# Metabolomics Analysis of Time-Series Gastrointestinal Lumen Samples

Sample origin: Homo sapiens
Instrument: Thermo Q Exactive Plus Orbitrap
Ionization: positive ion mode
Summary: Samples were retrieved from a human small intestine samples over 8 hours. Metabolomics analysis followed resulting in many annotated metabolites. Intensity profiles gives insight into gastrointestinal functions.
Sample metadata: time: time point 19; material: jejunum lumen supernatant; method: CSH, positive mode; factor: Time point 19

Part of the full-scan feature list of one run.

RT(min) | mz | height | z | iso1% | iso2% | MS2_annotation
12.12 | 158.0277 | 1.9e7 | - | - | - |
12.12 | 141.0010 | 6.2e6 | - | - | - |
12.14 | 214.0355 | 7.8e5 | - | - | - |
12.23 | 478.3911 | 2.3e7 | - | - | - | C29H52NO4+
12.23 | 492.4067 | 1.7e7 | 1 | 33 | - |
12.23 | 149.0240 | 5.4e6 | - | - | - | C8H5O3+
12.23 | 280.2647 | 1.4e6 | - | - | - |
12.23 | 397.3805 | 6.1e5 | - | - | - |
12.24 | 131.1629 | 1.7e6 | - | - | - |
12.24 | 296.2597 | 1.3e6 | - | - | - | C18H34NO2+
12.25 | 338.3431 | 8.2e5 | 1 | 29 | - |
12.25 | 241.1745 | 5.7e5 | - | - | - |
12.25 | 239.2257 | 7.3e5 | - | - | - |
12.28 | 158.0277 | 1.9e7 | - | - | - |
12.29 | 214.0810 | 1.6e6 | - | - | - |
12.30 | 214.0357 | 8.3e5 | - | - | - |
12.31 | 315.2114 | 5.4e5 | - | - | - |
12.32 | 139.1235 | 1.0e6 | - | - | - | C8H15N2+
12.32 | 383.3648 | 7.3e5 | 1 | 27 | - |
12.32 | 211.1945 | 5.7e5 | - | - | - |
12.33 | 479.3945 | 7.7e6 | 1 | 18 | - |
12.33 | 149.0240 | 5.4e6 | - | - | - | C8H5O3+
12.33 | 494.4132 | 1.1e6 | - | - | - |
12.33 | 465.3789 | 8.0e5 | - | - | - |
12.35 | 214.1490 | 9.0e5 | - | - | - |
12.35 | 125.1079 | 9.6e5 | - | - | - | C7H13N2+
12.39 | 369.3531 | 2.3e7 | 1 | 29 | 5 | C27H45+
12.39 | 1045.0100 | 1.0e7 | 1 | 74 | 31 |
12.39 | 1049.9654 | 3.9e6 | 1 | 72 | 28 |
12.39 | 1115.0889 | 3.6e6 | 1 | 85 | 31 |
12.39 | 1129.1045 | 2.7e6 | 1 | 84 | 35 |
12.39 | 1027.9835 | 1.8e6 | 1 | 90 | - |
12.39 | 659.6368 | 1.5e6 | 1 | 45 | - |
12.39 | 1073.0408 | 1.2e6 | 1 | 68 | 29 |
12.42 | 139.1235 | 1.1e6 | - | - | - | C8H15N2+
12.42 | 301.1957 | 6.6e5 | - | - | - |
12.42 | 282.2804 | 1.8e6 | - | - | - | FA 18:1 amide, C18H35NO [M+H]+
12.42 | 131.1633 | 1.6e6 | - | - | - |
12.43 | 149.0240 | 4.7e6 | - | - | - | C8H5O3+
12.43 | 214.0748 | 6.1e5 | - | - | - |
12.48 | 149.0240 | 4.6e6 | - | - | - | C8H5O3+
12.51 | 149.0240 | 4.6e6 | - | - | - | C8H5O3+
12.51 | 216.9235 | 1.1e6 | - | - | - |
12.51 | 214.1459 | 8.6e5 | - | - | - |
12.51 | 352.8991 | 6.7e5 | - | - | - |
12.54 | 214.1502 | 7.1e5 | - | - | - |
12.55 | 141.0010 | 6.3e6 | - | - | - |
12.60 | 435.3235 | 1.0e6 | - | - | - |
12.60 | 464.3754 | 2.4e6 | - | - | - |
12.60 | 320.2574 | 6.0e5 | - | - | - |
12.63 | 159.0117 | 2.8e6 | - | - | - |
12.63 | 228.1059 | 1.9e6 | - | - | - | C11H18NO2S+
12.63 | 420.8866 | 8.0e5 | - | - | - |
12.63 | 488.8744 | 6.6e5 | - | - | - |
12.64 | 125.1079 | 9.6e5 | - | - | - | C7H13N2+
12.65 | 225.2102 | 1.1e6 | - | - | - |
12.66 | 139.1236 | 1.3e6 | 1 | 12 | - | C8H15N2+
12.67 | 130.1596 | 2.4e7 | 1 | 9 | - | C8H20N+
12.67 | 449.3393 | 5.4e5 | 1 | 27 | - |
12.68 | 744.8547 | 6.1e5 | - | - | - |
12.69 | 430.9156 | 3.3e6 | 1 | 8 | - |
12.69 | 702.8667 | 2.6e6 | 1 | 9 | - |
12.69 | 498.9033 | 2.5e6 | 1 | 8 | - |
12.69 | 566.8912 | 2.2e6 | 1 | 10 | - |
12.69 | 634.8791 | 2.2e6 | - | - | - |
12.69 | 838.8426 | 1.7e6 | 1 | 13 | - |
12.69 | 906.8305 | 1.4e6 | - | - | - |
12.69 | 974.8181 | 1.0e6 | - | - | - |
12.69 | 668.8728 | 6.8e5 | - | - | - |
12.69 | 872.8368 | 5.8e5 | - | - | - |
12.69 | 178.1346 | 5.7e5 | - | - | - |
12.70 | 226.9524 | 6.1e6 | 1 | 4 | - |
12.70 | 362.9278 | 2.7e6 | 1 | 6 | - |
12.70 | 770.8545 | 1.9e6 | 1 | 12 | - |
12.70 | 158.9647 | 1.0e6 | - | - | - |
12.70 | 294.9402 | 9.2e5 | - | - | - |
12.70 | 1042.8066 | 8.2e5 | - | - | - |
12.70 | 804.8481 | 8.1e5 | - | - | - |
12.70 | 186.0589 | 1.2e7 | 1 | 6 | - |
12.70 | 236.0727 | 2.1e6 | - | - | - |
12.70 | 300.1459 | 1.1e6 | 1 | 15 | 17 |
12.70 | 242.1218 | 8.6e5 | - | - | - |
12.71 | 284.9947 | 7.3e5 | - | - | - |
12.71 | 198.9575 | 6.9e5 | - | - | - |
12.71 | 488.9577 | 6.8e5 | - | - | - |
12.71 | 556.9457 | 5.8e5 | - | - | - |
12.71 | 420.9700 | 5.4e5 | - | - | - |
12.72 | 214.0356 | 6.4e5 | 1 | 15 | - |
12.74 | 608.8797 | 1.0e6 | 1 | 9 | - |
12.74 | 472.9042 | 8.2e5 | - | - | - |
12.74 | 214.1499 | 6.7e5 | - | - | - |
12.75 | 540.8918 | 8.4e5 | 1 | 12 | - |
